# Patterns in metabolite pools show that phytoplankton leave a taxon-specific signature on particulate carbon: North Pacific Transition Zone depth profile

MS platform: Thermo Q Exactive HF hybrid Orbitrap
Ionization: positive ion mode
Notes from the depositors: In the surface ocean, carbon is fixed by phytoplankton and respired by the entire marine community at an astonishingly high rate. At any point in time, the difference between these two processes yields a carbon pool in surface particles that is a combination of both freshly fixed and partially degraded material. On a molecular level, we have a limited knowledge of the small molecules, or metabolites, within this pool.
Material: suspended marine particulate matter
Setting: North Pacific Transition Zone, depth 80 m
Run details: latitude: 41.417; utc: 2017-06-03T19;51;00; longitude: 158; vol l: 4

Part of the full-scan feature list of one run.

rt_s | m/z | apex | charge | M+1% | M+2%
1248 | 84.045 | 3.9e4 | - | - | -
1248 | 98.060 | 3.7e4 | - | - | -
1248 | 396.005 | 3.5e4 | - | - | -
1249 | 194.059 | 1.1e5 | - | - | -
1249 | 115.059 | 7.9e4 | - | - | -
1249 | 271.974 | 4.2e4 | - | - | -
1250 | 227.488 | 4.0e4 | - | - | -
1251 | 370.991 | 4.4e4 | - | - | -
1252 | 151.098 | 3.7e4 | - | - | -
1253 | 123.965 | 5.1e4 | - | - | -
1253 | 98.995 | 3.5e4 | - | - | -
1253 | 119.036 | 3.2e4 | - | - | -
1253 | 74.531 | 3.1e4 | - | - | -
1253 | 71.061 | 3.1e4 | - | - | -
1254 | 135.066 | 3.4e4 | - | - | -
1254 | 732.854 | 3.1e4 | - | - | -
1255 | 165.064 | 2.2e5 | - | - | -
1255 | 109.101 | 4.2e4 | - | - | -
1255 | 604.895 | 3.6e4 | - | - | -
1255 | 123.112 | 3.2e4 | - | - | -
1256 | 605.893 | 4.2e4 | 1 | 54 | -
1256 | 731.853 | 4.1e4 | - | - | -
1256 | 137.056 | 3.8e4 | - | - | -
1257 | 102.022 | 1.3e5 | - | - | -
1257 | 142.048 | 5.6e4 | - | - | -
1257 | 183.994 | 4.3e4 | - | - | -
1257 | 122.969 | 3.4e4 | - | - | -
1257 | 60.058 | 3.3e4 | - | - | -
1258 | 817.823 | 3.3e4 | - | - | -
1260 | 154.098 | 3.3e4 | - | - | -
1260 | 411.989 | 3.1e4 | - | - | -
1261 | 108.081 | 3.3e4 | - | - | -
1262 | 101.985 | 3.3e4 | - | - | -
1263 | 99.041 | 5.5e4 | - | - | -
1263 | 155.107 | 3.5e4 | - | - | -
1264 | 395.008 | 4.0e4 | - | - | -
1264 | 270.279 | 3.4e4 | - | - | -
1264 | 123.113 | 3.1e4 | - | - | -
1265 | 733.852 | 3.8e4 | - | - | -
1265 | 277.199 | 3.4e4 | - | - | -
1265 | 399.969 | 3.3e4 | - | - | -
1266 | 227.491 | 4.4e4 | - | - | -
1266 | 712.879 | 4.2e4 | - | - | -
1267 | 501.949 | 3.2e4 | - | - | -
1267 | 140.997 | 3.1e4 | - | - | -
1268 | 60.064 | 9.1e4 | - | - | -
1268 | 105.034 | 3.5e4 | - | - | -
1268 | 190.050 | 3.2e4 | - | - | -
1270 | 142.048 | 5.2e4 | - | - | -
1270 | 180.054 | 4.8e4 | - | - | -
1271 | 213.094 | 3.6e4 | - | - | -
1272 | 97.065 | 3.3e4 | - | - | -
1272 | 523.896 | 3.2e4 | - | - | -
1273 | 123.394 | 3.6e4 | - | - | -
1273 | 455.961 | 3.2e4 | - | - | -
1274 | 225.037 | 4.4e4 | - | - | -
1274 | 272.009 | 3.5e4 | - | - | -
1275 | 60.045 | 1.5e5 | - | - | -
1278 | 139.028 | 4.8e4 | - | - | -
1278 | 327.001 | 3.2e4 | - | - | -
1279 | 227.488 | 3.3e4 | - | - | -
1280 | 122.060 | 4.3e4 | - | - | -
1280 | 326.844 | 3.1e4 | - | - | -
1281 | 330.965 | 3.1e4 | - | - | -
1281 | 773.832 | 3.1e4 | - | - | -
1282 | 167.050 | 6.2e4 | - | - | -
1282 | 113.060 | 3.3e4 | - | - | -
1282 | 132.965 | 2.3e5 | - | - | -
1282 | 226.034 | 3.8e4 | - | - | -
1283 | 223.987 | 4.5e4 | - | - | -
1283 | 123.113 | 4.1e4 | - | - | -
1283 | 174.112 | 3.3e4 | - | - | -
1284 | 732.855 | 3.4e4 | - | - | -
1284 | 84.045 | 3.3e4 | - | - | -
1285 | 115.059 | 6.3e4 | - | - | -
1287 | 126.077 | 3.1e4 | - | - | -
1288 | 227.024 | 3.7e4 | - | - | -
1289 | 64.016 | 2.4e5 | - | - | -
1289 | 545.939 | 3.8e4 | - | - | -
1289 | 123.113 | 3.2e4 | - | - | -
1289 | 164.178 | 3.2e4 | - | - | -
1290 | 95.049 | 5.6e4 | - | - | -
1290 | 227.487 | 3.9e4 | - | - | -
1290 | 187.127 | 3.1e4 | - | - | -
1290 | 229.016 | 3.1e4 | - | - | -
1291 | 201.044 | 3.5e4 | - | - | -
1292 | 603.894 | 3.8e4 | - | - | -
1292 | 96.056 | 3.2e4 | - | - | -
1292 | 399.969 | 3.1e4 | - | - | -
1292 | 142.064 | 3.8e4 | - | - | -
1292 | 101.985 | 3.6e4 | - | - | -
1292 | 165.008 | 3.3e4 | - | - | -
1293 | 184.057 | 6.1e4 | - | - | -
1294 | 217.107 | 4.6e4 | - | - | -
1295 | 105.954 | 1.0e5 | - | - | -
1295 | 95.086 | 4.5e4 | - | - | -
1296 | 177.055 | 3.8e4 | - | - | -
1296 | 168.050 | 3.7e4 | - | - | -
1296 | 120.982 | 3.3e4 | - | - | -
1296 | 153.091 | 3.2e4 | - | - | -
